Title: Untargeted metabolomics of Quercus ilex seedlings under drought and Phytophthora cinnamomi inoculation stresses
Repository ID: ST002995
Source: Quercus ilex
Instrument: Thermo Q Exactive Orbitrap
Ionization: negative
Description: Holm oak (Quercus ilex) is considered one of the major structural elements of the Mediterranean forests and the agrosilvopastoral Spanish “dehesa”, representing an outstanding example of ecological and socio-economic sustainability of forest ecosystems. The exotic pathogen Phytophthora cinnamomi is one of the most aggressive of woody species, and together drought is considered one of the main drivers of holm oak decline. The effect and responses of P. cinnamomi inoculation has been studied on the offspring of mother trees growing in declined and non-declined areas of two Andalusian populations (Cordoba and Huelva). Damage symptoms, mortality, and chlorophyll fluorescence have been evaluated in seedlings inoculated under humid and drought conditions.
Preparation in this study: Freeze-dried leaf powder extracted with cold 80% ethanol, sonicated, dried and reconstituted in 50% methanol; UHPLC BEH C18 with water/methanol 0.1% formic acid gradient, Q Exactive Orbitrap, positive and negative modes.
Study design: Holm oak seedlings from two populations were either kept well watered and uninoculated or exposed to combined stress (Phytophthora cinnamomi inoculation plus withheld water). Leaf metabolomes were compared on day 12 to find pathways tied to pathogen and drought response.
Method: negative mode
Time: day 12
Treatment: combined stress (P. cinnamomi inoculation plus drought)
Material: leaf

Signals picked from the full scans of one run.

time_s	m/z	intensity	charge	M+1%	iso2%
561	387.2862	1.3e6	1	23	-
561	765.3522	8.4e5	1	44	25
561	679.4057	4.1e6	1	43	12
561	747.3935	2.1e6	1	41	14
561	78.9590	1.9e6	-	-	-
562	533.3481	2.7e6	1	32	7
562	487.3426	2.3e6	1	34	7
562	78.9590	1.9e6	-	-	-
562	555.3298	1.1e6	1	33	10
563	184.9158	1.2e6	-	-	-
564	89.0243	1.1e6	-	-	-
564	911.4101	1.8e6	1	52	18
565	893.4515	7.2e6	1	50	17
565	520.9096	4.4e6	1	9	3
565	961.4389	1.5e6	1	44	15
565	877.4354	8.8e5	1	44	17
565	283.1372	2.1e6	1	17	5
565	89.0243	1.1e6	-	-	-
566	112.9818	3.2e6	-	-	-
566	144.9233	2.3e6	-	-	-
568	78.9590	1.9e6	-	-	-
568	115.9205	5.9e6	-	-	-
568	144.9233	3.1e6	-	-	-
569	102.9567	1.4e6	-	-	-
570	78.9590	2.2e6	-	-	-
572	115.9205	5.6e6	-	-	-
573	131.9442	1.7e6	-	-	-
574	115.9205	5.6e6	-	-	-
575	110.9757	6.0e6	-	-	-
575	144.9233	3.4e6	-	-	-
575	99.9257	1.1e6	-	-	-
575	422.3275	3.5e6	1	31	4
575	78.9590	1.9e6	-	-	-
576	633.3794	8.2e5	1	43	15
576	313.2383	1.9e6	1	20	-
577	221.1545	2.1e6	1	15	-
578	297.1527	9.0e6	1	16	4
578	365.1400	9.7e5	1	18	-
578	78.9590	1.9e6	-	-	-
579	115.9205	5.1e6	-	-	-
